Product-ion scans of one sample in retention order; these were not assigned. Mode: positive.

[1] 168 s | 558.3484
LARGE, above 20% of base peak	263.1431 360.1926 361.1975
SMALL, below 20%	70.0634 159.0954 166.0873 169.1375 171.1528 183.1430 195.1188 199.1422 204.1438 229.1590 264.1498 271.1059 314.1670 327.2126 340.1591 362.1989 379.6731 447.2568

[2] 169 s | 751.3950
LARGE, above 20% of base peak	169.1340 233.1312 261.1254 263.1443 326.1734 489.2345 490.2334
SMALL, below 20%	70.0663 136.0788 166.0822 197.1341 209.0961 217.1365 218.1207 265.1258 319.6588 323.1783 327.1624 342.1801 360.1942 361.1976 374.1775 376.1895 392.1853 393.1920 461.2430 586.2823 588.2994

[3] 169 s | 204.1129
LARGE, above 20% of base peak	159.0717 172.0776 173.0824 202.1246
SMALL, below 20%	116.0499 119.0752 130.0643 144.0495 145.0533 146.0657 158.0616 160.0727 161.0792 162.0609 171.0661 175.0612 176.0803 186.0954 187.0975

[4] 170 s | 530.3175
LARGE, above 20% of base peak	155.0854 229.1594
SMALL, below 20%	70.0666 120.0845 127.0899 217.1383 230.1627 284.1444 286.1788 383.2350

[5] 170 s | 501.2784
LARGE, above 20% of base peak	70.0684 155.0862 213.0926 229.1045 230.1178 233.1363 337.2313 408.1967
SMALL, below 20%	71.0696 183.1561 184.0776 184.1540 185.0807 211.1480 217.1352 231.1199 245.1252 252.1415 261.1303 262.1355 301.1961 302.1587 328.1621 338.2308 347.2022 399.2063 466.2870 484.3089

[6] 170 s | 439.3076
LARGE, above 20% of base peak	229.1548 326.2108
SMALL, below 20%	86.0966 126.0556 167.1213 183.1546 184.1540 211.1482 213.1293 217.1339 230.1513 253.1414 260.1682 327.2155 385.1956

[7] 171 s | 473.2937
LARGE, above 20% of base peak	217.1346 229.1586 245.1335
SMALL, below 20%	86.0970 116.0760 120.0844 156.0713 165.0759 169.1544 183.1516 184.1540 197.0434 202.1048 211.0997 214.1388 215.1418 216.1488 218.1400 230.1637 246.1284 247.0450 266.1548 296.1982 328.1710 349.1407 360.1957 396.2573 403.4327

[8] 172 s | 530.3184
LARGE, above 20% of base peak	155.0849 229.1592
SMALL, below 20%	127.0900 230.1605 284.1430

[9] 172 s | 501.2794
LARGE, above 20% of base peak	136.0775 155.0845 183.1539 213.0923 230.1171 252.1346 337.2302
SMALL, below 20%	70.0675 120.0820 127.0874 133.0624 184.0772 204.1402 214.0913 217.1378 229.1041 231.1161 233.1320 245.1341 253.1468 261.1267 269.1656 301.1986 302.1544 338.2292 365.2195 366.2196 408.1931

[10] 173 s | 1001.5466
LARGE, above 20% of base peak	155.0860 183.1536 230.1187 252.1384 261.1307 337.2279 365.2228 594.3304 595.3263
SMALL, below 20%	136.0770 211.1459 217.1330 229.1588 233.1351 245.1314 268.1724 338.2296 366.2225 390.1854 399.2042 408.1936 476.2522 484.3010 505.2487 528.2836 741.3912 744.4034 772.4016

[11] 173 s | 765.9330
LARGE, above 20% of base peak	229.1582
SMALL, below 20%	155.0842 183.1524 217.1379 230.1533 252.1390 302.1540 337.2239 365.2232 376.2284 530.2998 531.3027 594.3217

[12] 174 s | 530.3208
LARGE, above 20% of base peak	155.0851 229.1589
SMALL, below 20%	127.0905 230.1604 284.1434

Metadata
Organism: Pseudomonas aeruginosa
Acquired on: microTOF LC
Genotype: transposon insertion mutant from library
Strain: PA14
Extract: ethyl acetate/methanol
Data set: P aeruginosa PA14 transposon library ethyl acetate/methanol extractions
